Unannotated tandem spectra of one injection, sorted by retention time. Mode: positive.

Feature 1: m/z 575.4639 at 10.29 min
M/Z,abundance
181.1107,5
229.1497,5
267.2748,10
269.2998,5
281.2510,39
292.2264,5
293.2135,9
294.2239,5
298.3537,6
304.2691,5
311.2920,5
312.3347,19
319.2345,5
320.2403,5
389.2282,6
392.4291,6
410.3974,5
489.7145,6
504.5381,7
515.4786,10
516.4777,7
536.5806,34
537.5880,8
559.2231,5
571.5204,8
572.5473,100
573.5466,31
575.4662,90

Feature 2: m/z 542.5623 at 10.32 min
M/Z,abundance
268.3078,6
450.5063,14
451.5111,4
506.5662,6
538.5939,31
539.5966,100
540.5972,25
542.5632,41

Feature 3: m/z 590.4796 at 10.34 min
M/Z,abundance
241.2765,7
284.2936,7
294.3630,6
296.3276,11
298.3541,9
310.3138,8
323.3276,6
326.3722,6
331.3080,6
348.2450,7
392.3067,7
398.1703,7
405.4407,6
421.7222,6
452.4898,6
495.4999,9
518.5610,19
519.5836,6
520.5787,8
534.4649,6
551.5916,11
554.5468,23
556.5475,19
584.1918,7
586.5640,18
587.5619,95
588.5551,33
590.4854,100

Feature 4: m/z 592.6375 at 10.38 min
M/Z,abundance
151.1296,2
279.1367,2
288.2085,2
295.2745,2
296.3341,3
298.3489,5
310.3095,6
324.3715,2
340.3531,3
342.3582,2
383.1028,2
385.6899,2
386.4414,2
407.4297,2
518.5602,6
519.5709,5
529.8769,2
534.6270,2
541.5026,2
548.6110,3
554.5416,6
555.5430,2
556.5437,4
557.5348,3
587.5771,2
589.4463,2
590.5037,16
592.6406,100

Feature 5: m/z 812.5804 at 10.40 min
M/Z,abundance
89.0074,5
135.1069,10
150.1320,100
151.1379,17
198.9704,4
320.2973,5
321.1192,5
372.9033,6
408.9008,7
413.2433,6
413.7618,4
488.3049,5
519.3356,7
539.4427,4
568.3802,7
595.2710,4
607.4009,4
626.7347,5
681.4017,6
721.9737,4
785.9158,6
787.3103,9
809.3298,11
809.5632,14
809.8660,4
809.9949,5
810.6150,6
810.8975,7

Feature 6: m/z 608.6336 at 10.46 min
M/Z,abundance
241.2810,4
268.3019,3
296.3270,19
318.1903,6
352.3185,4
353.2644,3
354.3620,4
366.4271,5
436.4881,6
438.3509,4
464.5148,4
466.4952,10
478.5363,9
481.5110,4
489.4607,4
492.5455,5
494.5361,8
504.3949,4
508.5496,5
519.2048,3
522.5513,5
536.5861,9
548.6116,6
550.5811,4
571.5258,4
605.3711,11
606.6325,24
608.6378,100

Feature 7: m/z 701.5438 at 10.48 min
M/Z,abundance
249.1867,3
269.2155,4
292.2424,5
293.3062,3
307.1558,3
331.3379,3
334.2966,5
370.3351,3
379.4062,3
403.3257,3
447.3788,4
451.7986,3
462.1684,4
482.3507,3
485.3373,3
529.4808,3
535.5854,3
545.5002,3
576.4109,5
591.4116,6
592.3972,7
636.4820,3
683.5833,4
695.6862,4
697.5524,3
698.6208,10
699.5665,18
701.5354,100

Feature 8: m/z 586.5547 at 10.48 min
M/Z,abundance
239.2394,5
251.8502,6
261.1193,4
396.4169,5
452.4710,9
467.5237,6
494.5044,7
496.4948,4
498.4284,4
536.5743,5
554.5465,9
582.6161,17
583.4902,100
583.6122,34
584.4979,33
586.5620,78

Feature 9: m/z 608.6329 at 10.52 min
M/Z,abundance
172.1401,4
282.2766,4
284.3258,4
294.3114,4
296.3348,10
298.3453,4
310.3143,4
312.3167,4
340.3494,4
417.3743,4
438.4576,7
463.1693,4
464.5214,4
466.4126,4
466.5228,4
480.5244,5
494.5168,7
509.5907,4
537.5742,4
548.6050,7
549.7367,4
550.6021,4
561.0787,5
567.3473,4
570.5403,7
604.4040,4
606.6420,15
608.6350,100

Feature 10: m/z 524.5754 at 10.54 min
M/Z,abundance
225.2360,3
229.2752,3
239.2441,17
240.2712,3
253.1264,5
253.2553,4
255.2403,4
256.2975,8
261.1193,3
266.2950,3
267.2872,5
268.3050,3
269.3201,3
270.3152,8
284.3214,5
285.3264,4
296.3270,4
298.3440,3
327.8133,3
412.5050,4
441.3455,4
482.3647,3
492.5545,24
502.4212,4
520.5788,4
521.5782,6
522.5613,33
524.5750,100

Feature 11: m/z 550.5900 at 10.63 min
M/Z,abundance
239.2386,4
253.2532,8
254.2636,2
265.2350,2
266.2534,1
267.2780,6
270.3358,1
279.2752,1
280.2454,1
281.2494,1
282.3151,1
284.3337,5
285.3339,3
293.2407,1
298.3415,7
299.3526,2
312.3339,1
313.3349,1
318.3154,2
352.4263,1
369.2441,1
371.2065,1
482.5467,2
513.5123,1
547.3570,2
548.3820,2
548.5710,5
550.5934,100

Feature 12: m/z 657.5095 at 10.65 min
M/Z,abundance
136.1164,1
292.2373,1
295.2307,1
296.2941,1
321.2449,1
326.3607,1
372.3619,1
382.0181,1
439.1921,1
474.4037,1
487.3757,1
508.3827,1
531.3804,2
533.3602,1
556.7988,1
566.5580,1
572.4147,1
595.7532,1
599.5131,1
605.4231,1
617.9566,1
640.3888,1
644.8326,2
652.1210,1
652.6421,1
654.6144,2
655.5500,17
657.5087,100

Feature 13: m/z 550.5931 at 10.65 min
M/Z,abundance
198.1350,1
211.0716,1
219.2149,1
239.2412,4
253.2537,10
254.2638,1
267.2782,9
268.2841,1
270.3102,3
281.2859,3
284.3211,3
296.3380,1
298.3466,10
312.3268,1
314.3405,2
326.2801,1
356.3589,2
408.4498,1
465.2432,2
471.4095,1
492.0873,1
492.5540,1
509.3954,2
510.7281,1
544.8156,1
547.4965,1
548.9896,1
550.5911,100

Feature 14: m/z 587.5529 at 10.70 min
M/Z,abundance
240.2721,3
259.2788,3
268.3064,6
282.3194,2
298.3402,2
314.1891,3
319.3158,2
330.3110,2
355.1840,2
396.4244,2
410.4341,3
493.5024,3
494.4992,5
495.5179,2
512.9202,3
518.5852,3
523.0174,2
546.6025,2
548.6084,18
549.6177,4
550.6039,2
554.5437,7
568.5684,2
583.6429,3
584.5908,15
584.7945,2
585.5859,9
587.5519,100

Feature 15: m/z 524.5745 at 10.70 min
M/Z,abundance
170.1887,4
239.2334,4
240.2639,5
253.2549,7
267.2568,6
268.3006,7
270.3183,12
271.3267,4
284.3307,7
298.3530,13
299.3557,7
308.7890,4
492.5526,13
520.5870,15
521.5878,36
522.5814,92
524.5751,100

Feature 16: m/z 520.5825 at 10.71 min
M/Z,abundance
240.2326,2
253.2693,2
254.2839,3
267.2592,2
268.2932,3
270.3169,11
271.3114,3
284.3300,4
294.3005,3
296.3221,2
297.3358,4
298.3528,10
312.3163,3
312.9700,2
357.3618,3
404.1839,2
413.2563,2
424.5020,2
463.4712,2
479.5129,1
504.5237,2
505.4118,3
508.6989,2
514.5383,1
517.3704,7
518.3811,3
518.5638,10
520.5823,100

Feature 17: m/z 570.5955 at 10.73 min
M/Z,abundance
268.3048,10
478.5341,21
479.5383,8
534.5984,6
566.6241,43
567.6286,100
568.6273,27
570.5947,62

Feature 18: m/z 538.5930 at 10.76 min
M/Z,abundance
239.2407,3
267.2712,4
270.3197,4
296.3318,1
298.3502,6
536.5794,34
538.5940,100

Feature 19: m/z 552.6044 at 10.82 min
M/Z,abundance
239.2357,3
253.2545,5
267.2734,15
270.3189,4
284.3359,6
298.3467,9
520.5835,9
550.5948,59
552.6044,100

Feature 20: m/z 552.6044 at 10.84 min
M/Z,abundance
253.2564,9
267.2718,5
270.3253,3
282.3132,4
284.3379,6
298.3515,9
520.5804,10
550.5946,72
552.6037,100

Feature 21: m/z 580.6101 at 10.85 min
M/Z,abundance
186.2334,4
265.2596,3
267.2780,11
281.2496,11
283.2621,10
296.3375,3
297.3333,4
298.3488,5
299.3477,3
324.3674,4
354.3795,3
368.3838,5
440.3016,3
466.3713,4
548.6119,25
557.8823,3
578.6109,79
580.6130,100

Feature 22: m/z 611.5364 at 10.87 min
M/Z,abundance
267.2737,5
268.2959,6
297.3451,7
298.3437,5
310.3031,5
324.3789,5
327.3518,5
335.0897,5
357.3191,5
380.4270,6
396.4243,5
397.3948,6
422.4640,5
437.4971,5
458.8717,7
467.1839,5
493.4033,5
494.5441,9
504.4808,7
508.5436,17
522.5472,8
536.5826,6
548.6083,6
550.6002,8
608.6367,100
609.0082,5
609.2405,6
609.6394,53

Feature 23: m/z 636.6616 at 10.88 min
M/Z,abundance
241.2216,5
244.2307,5
254.3042,4
271.3324,4
282.3301,4
283.2735,5
296.3422,5
298.3572,6
310.3186,5
327.3403,4
366.3346,5
369.4034,4
377.3232,5
414.3495,4
493.5590,4
508.5120,5
520.5968,7
521.5897,4
589.3447,5
599.5712,4
623.5948,4
628.1398,6
632.6464,5
633.4774,7
634.0970,4
634.5119,6
634.6682,23
636.6656,100

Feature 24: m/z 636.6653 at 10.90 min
M/Z,abundance
207.1174,5
247.2484,5
270.3148,6
296.3520,5
298.3495,4
307.3234,8
311.3094,5
337.3338,6
351.3740,4
355.2440,5
365.3348,4
383.2900,5
384.1766,4
481.3852,7
506.5876,5
520.5880,16
521.5917,5
522.5947,4
578.3627,6
583.4019,7
588.4785,5
598.4167,5
599.0095,5
632.5685,5
633.5915,4
634.5332,7
634.6691,29
636.6660,100

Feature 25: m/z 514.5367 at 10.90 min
M/Z,abundance
202.1570,5
240.2735,10
241.2810,7
257.3016,6
258.3050,5
268.3045,11
270.3122,9
271.3204,4
272.3308,10
290.2683,4
299.3412,5
300.3568,5
309.0019,5
416.4893,4
422.4706,9
423.4762,9
432.4717,5
469.3219,5
485.4075,8
496.4948,5
509.5747,10
510.5811,86
511.5777,100
512.5656,31
514.5330,69

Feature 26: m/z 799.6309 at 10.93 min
M/Z,abundance
84.9476,7
149.1224,7
195.0071,4
303.2359,4
323.1328,4
433.2940,5
447.2979,6
469.2943,4
501.3216,4
527.4731,4
532.8598,5
543.0167,6
545.5002,4
550.6338,4
604.4041,4
692.7134,5
732.6321,5
758.1624,5
771.5782,4
779.5239,7
781.5748,6
795.6024,5
795.7994,6
796.5581,5
796.7002,9
797.6315,12
797.9202,7
799.6277,100

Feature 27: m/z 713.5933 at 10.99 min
M/Z,abundance
240.2721,6
298.3385,7
317.3380,7
320.2403,6
350.3113,5
418.3907,6
421.4604,6
548.6044,7
552.3553,5
562.6351,5
582.6477,6
613.4711,5
616.5154,6
622.4651,6
638.0519,8
657.5857,8
667.6772,5
692.5878,5
696.4598,7
709.6827,6
710.1358,8
710.5096,6
710.7032,9
711.1214,7
711.3424,5
711.4595,5
711.5689,9
713.5938,100

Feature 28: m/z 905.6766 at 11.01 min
M/Z,abundance
266.3054,4
282.1802,4
312.2895,3
321.2449,3
377.3108,3
430.2740,3
461.8670,5
474.9731,4
475.2928,3
493.4599,4
509.5907,3
510.3680,3
542.3485,3
569.3533,3
583.2579,3
728.8928,4
745.7168,3
788.1870,3
821.0032,4
839.5076,12
840.4894,5
871.0968,5
886.1371,4
901.7240,5
902.8009,3
903.2783,3
903.7059,3
905.6757,100

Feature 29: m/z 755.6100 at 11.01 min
M/Z,abundance
245.2379,3
246.2171,4
297.3264,3
351.0992,4
409.2618,5
450.3770,4
474.3740,7
485.3373,3
499.3539,3
598.4479,3
601.5239,3
611.5240,3
667.5948,3
669.5727,4
707.7257,5
710.3787,3
711.3934,4
724.9742,5
736.6130,9
737.6360,3
738.7355,3
751.6470,5
752.6150,9
752.7332,5
753.3257,5
753.5756,8
754.0019,8
755.6057,100

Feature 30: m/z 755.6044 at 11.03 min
M/Z,abundance
236.1520,7
452.8018,4
489.3479,4
497.3190,4
498.3056,4
515.3629,3
549.5872,3
591.3892,5
599.4620,3
604.4667,3
639.5180,3
693.6700,3
711.4104,6
712.5840,5
733.6850,6
736.6085,5
737.1077,5
737.6270,5
741.3887,4
750.5115,3
751.2452,8
751.4656,4
752.4687,7
752.6408,7
753.0708,3
753.6033,29
753.9557,5
755.6057,100

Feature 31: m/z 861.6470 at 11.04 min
M/Z,abundance
227.1279,4
263.0491,5
277.1806,6
361.2161,3
394.3256,3
401.3311,3
416.2941,3
444.1353,4
469.3634,3
493.2900,5
494.3240,5
494.6501,3
501.1360,3
504.3376,3
592.2111,3
593.5148,3
688.5589,3
709.0151,5
762.7856,4
774.9330,5
813.8226,3
858.4191,4
858.6668,3
859.3591,7
859.6555,5
859.8881,6
860.0971,4
861.6473,100

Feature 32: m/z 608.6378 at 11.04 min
M/Z,abundance
263.2352,6
283.2628,9
294.2130,6
296.3270,14
327.3057,9
330.2994,8
335.2997,7
355.3762,7
358.2299,7
370.1633,8
371.0469,11
396.4268,8
413.3211,11
427.3040,7
452.4899,7
477.5189,13
492.5717,7
513.4978,7
522.5801,7
523.5569,10
548.6113,13
550.6039,7
552.5501,7
571.3171,7
604.5607,7
605.5070,8
606.6474,42
608.6395,100

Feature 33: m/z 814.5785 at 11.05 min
M/Z,abundance
91.9661,15
150.1325,41
267.1695,19
313.2746,16
353.2688,28
489.3338,18
517.6954,15
520.4548,16
568.4258,16
579.2675,26
591.5070,47
592.5059,21
659.1395,19
665.4554,14
682.5004,16
722.8353,19
726.9322,20
753.6932,18
766.9814,15
794.5709,15
811.6575,52
812.3024,23
812.5703,37
812.6381,14
812.6809,27
812.7894,31
813.0480,15
814.5749,100

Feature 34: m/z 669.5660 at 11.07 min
M/Z,abundance
240.2326,4
362.3437,2
404.3505,3
487.3476,4
520.5856,4
521.5897,2
538.5696,2
559.5397,4
568.5778,3
579.4824,2
613.4329,2
613.5435,2
622.4651,2
635.6550,2
638.3901,6
649.4379,2
650.5756,2
650.9333,3
652.5932,6
664.6499,2
665.5705,2
665.6856,3
666.5090,3
666.6371,4
667.4526,26
667.5746,8
667.7738,5
669.5662,100

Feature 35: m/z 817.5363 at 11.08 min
M/Z,abundance
293.1752,23
297.1945,22
353.2695,16
387.9214,22
405.2226,15
455.2875,23
485.2952,23
535.3868,17
557.0394,17
590.8932,17
591.5054,100
592.4971,63
663.7792,18
727.8778,20
731.4938,22
751.7170,15
792.7392,19
797.9346,17
799.5380,20
803.6710,17
813.6499,20
813.8630,20
814.0408,21
814.1845,23
814.5930,67
815.0671,84
815.2705,24
815.5884,64

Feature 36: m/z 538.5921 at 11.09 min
M/Z,abundance
239.2410,10
240.2454,2
267.2725,14
268.2819,3
270.3177,7
271.3206,2
298.3512,4
536.5812,44
538.5921,100

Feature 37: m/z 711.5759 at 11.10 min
M/Z,abundance
282.2016,3
284.2829,2
296.1953,4
305.2039,4
329.2113,3
333.2951,2
351.3142,3
429.2943,3
446.9070,3
453.3038,3
467.3906,2
493.3749,2
495.2942,3
545.3067,3
548.6166,4
556.5732,3
613.4961,4
646.7116,3
650.5756,3
658.7795,3
677.5966,4
691.6059,5
707.5668,3
707.7250,3
708.6917,7
709.5913,9
709.9659,5
711.5793,100

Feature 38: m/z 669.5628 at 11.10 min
M/Z,abundance
150.1673,22
296.3380,23
310.3539,23
326.3031,25
344.3358,25
347.3469,17
386.9302,25
397.4075,17
402.3661,24
414.3195,22
433.2675,32
520.5905,23
532.6832,18
551.4868,18
566.5884,21
583.6021,22
583.9101,33
586.5625,21
590.5989,33
611.6660,26
623.1014,20
651.5352,26
666.3272,38
666.4703,18
666.6910,20
666.9265,18
667.5286,59
667.7947,100

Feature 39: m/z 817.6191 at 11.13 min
M/Z,abundance
150.1270,4
198.9794,3
223.0824,2
353.2691,2
366.2858,2
394.3003,2
475.5151,2
497.3332,2
506.5590,2
522.6014,3
523.6152,2
585.7755,3
591.5023,13
592.5004,6
606.5215,2
636.4106,3
668.4351,3
692.4786,2
790.3002,3
813.8833,3
814.6106,3
814.9661,3
815.1262,3
815.2523,4
815.5659,5
815.8036,5
816.0626,8
817.6199,100

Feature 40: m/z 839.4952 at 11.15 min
M/Z,abundance
263.1318,2
270.9917,2
275.1996,2
301.2127,2
302.2222,2
329.0331,6
481.3013,2
497.3048,2
498.9978,2
539.2651,2
583.2567,34
584.2609,10
585.2590,5
598.4012,1
609.5395,1
684.1501,2
738.8047,2
754.3408,2
835.7718,3
835.9567,2
836.1619,3
836.3500,2
836.5707,2
836.7863,2
837.5001,2
837.5765,5
837.8260,6
839.4968,100

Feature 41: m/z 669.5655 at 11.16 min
M/Z,abundance
150.1360,2
307.2787,2
343.2130,2
372.3988,2
408.4498,2
411.3148,3
452.3543,4
473.3630,2
530.5961,2
536.4710,3
554.3196,2
565.5722,2
566.4822,4
566.6430,2
573.4827,5
595.3954,3
611.5714,2
636.6036,2
654.5874,2
664.2391,2
665.5705,3
665.6856,3
665.9488,5
666.5698,4
666.6975,2
667.5621,21
667.7946,23
669.5674,100

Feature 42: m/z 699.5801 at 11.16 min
M/Z,abundance
237.1501,4
250.1838,4
271.3219,9
313.2633,4
317.2018,5
366.3102,3
411.1985,4
417.2441,5
442.3236,4
443.3297,5
461.2781,6
469.3634,5
482.3227,6
531.3746,4
603.4798,4
634.5144,4
641.5508,4
663.4015,4
666.4259,5
678.4597,6
679.6058,4
683.6000,4
695.6526,8
696.5334,4
696.6929,6
696.9814,6
697.6019,11
699.5797,100

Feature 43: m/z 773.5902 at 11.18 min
M/Z,abundance
237.1108,4
293.3062,4
305.1704,4
320.2631,6
329.6972,7
334.1568,3
348.2860,4
364.2999,5
378.3144,3
402.2894,5
446.9340,4
489.4184,4
491.3240,4
499.9524,5
541.8439,3
613.5592,4
673.6200,4
698.6163,3
714.6104,4
769.6476,6
769.9487,6
770.1978,5
771.0954,7
771.3199,10
771.6256,7
771.7908,5
771.9150,8
773.5955,100

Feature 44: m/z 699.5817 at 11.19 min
M/Z,abundance
217.0965,4
285.2510,7
300.3015,9
333.0391,8
360.3444,4
412.3626,4
417.2571,5
441.3237,9
442.3370,6
471.2573,8
523.5569,9
544.5032,5
568.6082,4
587.4583,6
594.6180,4
598.5415,4
601.5396,5
612.4545,6
627.3572,4
639.5663,6
641.6476,6
661.3344,10
681.6014,5
695.5853,6
696.6753,6
696.9846,21
697.5750,8
699.5793,100

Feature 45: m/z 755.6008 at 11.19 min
M/Z,abundance
172.1485,9
236.1499,11
320.3315,11
390.4113,12
408.3854,9
411.4182,10
429.4149,9
444.1891,10
475.3066,18
514.3504,11
518.3337,19
518.4498,10
581.5404,13
585.4360,12
590.4904,12
603.9496,17
606.5686,9
629.4985,9
668.1055,15
668.6988,11
679.5227,12
736.6187,18
737.6214,27
739.5673,11
752.5932,31
752.9194,11
753.6075,100
754.0229,29

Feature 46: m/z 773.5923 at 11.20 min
M/Z,abundance
195.0071,5
202.8192,3
283.2628,2
286.2531,3
328.8644,3
339.2918,2
386.2159,2
414.3455,3
425.2641,3
443.3302,3
444.3235,3
489.3761,2
495.3876,2
551.3670,3
554.4097,2
555.4158,3
613.4329,2
630.5545,2
671.5701,2
714.6274,2
751.5422,2
754.6910,3
769.6356,5
770.8399,4
771.1141,4
771.3223,5
771.6790,3
773.5916,100

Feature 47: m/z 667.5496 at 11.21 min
M/Z,abundance
244.0912,3
254.1518,2
283.2842,2
318.2130,2
367.1403,3
383.2401,2
393.4021,2
397.3186,2
417.3874,3
447.2170,2
465.3807,2
477.8672,2
484.3267,2
488.3613,3
549.4079,2
563.6032,2
575.9737,4
581.4635,2
583.4173,3
583.6175,2
613.4803,2
618.7809,4
634.5947,2
655.1850,2
664.4401,4
664.6884,4
665.5577,4
667.5502,100

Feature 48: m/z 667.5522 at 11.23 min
M/Z,abundance
239.2456,3
302.2377,2
309.9887,2
325.2216,2
356.3623,3
381.3830,3
472.3095,2
472.7668,1
500.3658,2
506.2147,2
520.5803,2
533.4927,2
553.1946,2
564.6328,2
568.3954,2
568.5749,2
572.3842,2
580.6184,2
599.5244,3
608.3911,2
629.5305,2
631.4512,3
637.5689,4
664.4655,3
664.6904,7
665.5831,7
665.9535,2
667.5488,100

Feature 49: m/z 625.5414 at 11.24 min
M/Z,abundance
182.1157,2
187.2176,2
289.9534,2
290.9311,3
313.3197,2
325.3596,2
331.9697,3
351.9597,3
358.3506,2
368.3505,2
381.2834,3
409.3263,3
455.9814,3
477.9647,4
519.3356,3
522.5701,3
540.0012,4
559.0272,3
562.5141,2
585.5749,3
591.7768,3
592.0094,4
622.0311,25
622.6611,9
623.0367,5
623.5308,6
623.6368,4
625.5414,100

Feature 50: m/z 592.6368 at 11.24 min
M/Z,abundance
252.2550,4
267.2737,6
298.3385,5
299.3633,4
309.3494,4
310.3031,5
311.3314,4
312.3189,6
314.3473,5
326.3838,3
327.3403,3
331.0644,3
332.3531,5
340.3542,7
341.3850,5
352.3904,6
354.4276,3
410.4362,4
551.6263,4
554.5333,16
555.5474,5
556.5675,3
579.4824,5
588.5774,9
589.3953,12
590.3638,7
591.0172,3
592.6414,100

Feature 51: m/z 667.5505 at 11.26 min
M/Z,abundance
311.2920,2
354.3555,2
355.2681,2
394.3256,2
398.3103,1
439.2054,2
442.4175,2
443.3431,2
450.2823,2
483.3032,2
497.2906,2
500.3800,1
538.5400,1
553.4645,2
571.4390,1
581.5865,1
582.4631,2
612.6280,2
622.0517,1
650.5430,3
651.4701,2
655.1850,2
663.4330,3
663.7463,1
664.4522,2
664.6873,5
665.5590,3
667.5532,100

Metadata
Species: Cyanobacteria
MS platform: microTOF LC
Preparation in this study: Crude extracts and 75% and 100% MeOH fractions after C8 chromatography; analysed by LC-MS on a microTOF LC instrument.
Sample: method: microTOF LC; setting: freshwater; material: culture extract
Dataset: Freshwater Cyanobacteria Crudes and Fractions University of Hawaii at Manoa
